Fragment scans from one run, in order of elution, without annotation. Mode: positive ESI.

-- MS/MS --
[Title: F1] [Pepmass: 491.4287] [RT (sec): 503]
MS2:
89.0609 32
95.0826 12
97.0989 15
106.0701 20
115.0331 16
119.0883 33
177.1115 33
189.0908 17
197.1173 20
209.1269 23
239.1506 31
240.1603 16
243.1331 15
253.2862 22
313.1346 14
375.1773 12
388.1863 14
395.1994 15
429.4051 25
431.3672 17
433.3188 17
447.4275 21
453.3959 14
476.4105 14
489.2888 15
489.3628 39
489.4074 21
491.4226 100

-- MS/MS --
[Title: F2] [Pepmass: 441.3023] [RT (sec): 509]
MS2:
103.0495 23
123.0440 22
137.0934 9
201.1510 13
202.1640 13
255.2066 15
263.2350 10
286.2680 8
295.1472 11
307.2681 32
439.1741 13
439.2268 10
439.3049 14
439.4873 4
441.2967 100

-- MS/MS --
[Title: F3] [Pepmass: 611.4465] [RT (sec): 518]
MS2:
99.0425 3
171.1394 3
173.1305 3
177.0931 2
193.1143 3
243.1820 2
251.1206 2
258.0928 2
285.1320 3
309.1732 3
313.2597 3
321.2025 4
341.1985 2
411.3795 3
417.3907 4
419.3043 3
429.2786 3
437.3763 3
439.3474 3
442.2920 2
534.3141 2
534.3990 3
597.4681 2
608.4744 2
608.9873 2
609.4543 4
609.5129 3
611.4490 100

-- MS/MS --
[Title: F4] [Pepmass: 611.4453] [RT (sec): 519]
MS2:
79.0527 2
101.0607 1
111.0801 2
117.0890 2
123.0462 2
124.0844 2
125.0865 2
137.1039 2
153.0873 2
155.0738 2
155.1023 1
169.1178 3
173.1231 2
176.1223 1
182.0864 2
183.1766 2
184.8856 2
193.1232 2
209.0734 2
284.8189 2
315.1863 2
385.2824 1
403.3796 2
438.3773 2
485.3428 1
578.4701 2
609.3221 2
611.4494 100

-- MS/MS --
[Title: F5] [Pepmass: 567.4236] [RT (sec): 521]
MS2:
109.0984 3
117.0924 3
118.0850 3
149.1302 3
153.0920 3
171.1161 3
171.1334 4
219.2126 3
263.2086 3
264.2872 4
265.1732 4
269.2202 2
294.2733 3
341.1791 3
395.3715 3
407.3686 6
411.3546 2
522.4872 3
525.9754 3
526.3903 2
538.6573 2
549.4753 3
552.4967 6
564.4359 5
565.4028 5
565.4364 3
565.5829 5
567.4204 100

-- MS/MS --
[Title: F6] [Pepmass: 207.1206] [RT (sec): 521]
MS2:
125.0941 18
150.0667 15
165.1143 100
166.0971 14
166.1186 20
207.1216 90

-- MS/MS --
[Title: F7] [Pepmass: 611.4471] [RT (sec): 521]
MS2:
137.0950 2
165.0882 1
169.1213 1
175.1393 2
193.1298 2
211.1337 1
217.1411 2
224.1317 1
227.1769 1
247.1736 1
253.1842 1
257.1546 1
269.9818 1
275.1521 1
277.1887 1
294.1818 1
294.2477 1
295.2000 2
305.1704 1
309.2631 1
312.1960 2
397.1867 1
411.3571 1
437.3937 1
473.3794 1
481.3784 1
569.2209 1
611.4476 100

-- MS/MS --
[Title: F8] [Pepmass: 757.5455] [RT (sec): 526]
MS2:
110.0731 3
115.0754 3
194.0207 2
227.2003 3
232.1444 3
239.1389 2
239.1659 3
245.2007 2
247.0031 3
313.1185 3
331.2157 2
357.2185 2
386.9869 3
389.2542 3
401.2326 4
419.2357 2
421.0395 3
423.2976 2
430.2788 2
447.2581 2
501.2927 3
519.3265 3
534.9881 3
544.4584 2
555.2604 2
754.5577 3
755.5231 4
757.5425 100

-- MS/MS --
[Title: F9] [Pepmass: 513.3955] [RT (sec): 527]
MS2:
97.0630 19
111.0754 18
125.0574 16
148.0868 27
189.1652 51
190.1608 18
191.1751 50
192.1816 25
201.1641 18
203.1783 100
204.1812 27
235.1681 19
243.1376 16
249.1779 27
255.1214 26
259.1660 27
261.1829 35
263.1996 38
264.2124 16
279.2166 21
369.2058 19
381.8218 28
383.2160 23
393.3690 22
407.3572 24
453.3790 67
454.3885 19
513.4030 96

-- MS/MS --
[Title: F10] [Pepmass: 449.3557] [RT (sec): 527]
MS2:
85.0989 11
139.0686 4
141.1631 5
149.0210 9
193.1310 6
205.1196 4
227.0899 4
267.0856 4
315.1843 4
319.1587 4
389.1892 4
413.3455 9
416.2461 3
433.3925 6
447.2955 8
447.3077 8
447.3503 4
447.3862 4
449.3616 100

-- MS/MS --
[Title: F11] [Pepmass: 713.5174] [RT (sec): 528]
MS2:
76.0724 1
117.0903 2
125.0802 2
175.1288 2
176.1357 1
226.1179 1
233.1718 2
239.1956 1
263.1321 2
295.2931 2
321.0934 1
331.1567 2
373.1599 2
389.2372 2
405.1876 1
417.2186 1
422.3782 1
447.2780 2
448.3042 1
469.3423 2
513.3377 2
517.4135 1
559.3892 1
572.4287 1
709.4913 1
710.3564 2
711.4463 2
713.5157 100

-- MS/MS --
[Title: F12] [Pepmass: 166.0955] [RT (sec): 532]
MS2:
82.0302 5
83.0591 3
124.0863 21
125.0893 3
137.0999 3
148.0854 2
148.1138 1
166.0966 100

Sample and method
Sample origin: Homo sapiens
Instrument: maXis
Preparation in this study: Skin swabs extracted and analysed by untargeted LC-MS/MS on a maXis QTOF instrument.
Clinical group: healthy
Material: skin swab
Title: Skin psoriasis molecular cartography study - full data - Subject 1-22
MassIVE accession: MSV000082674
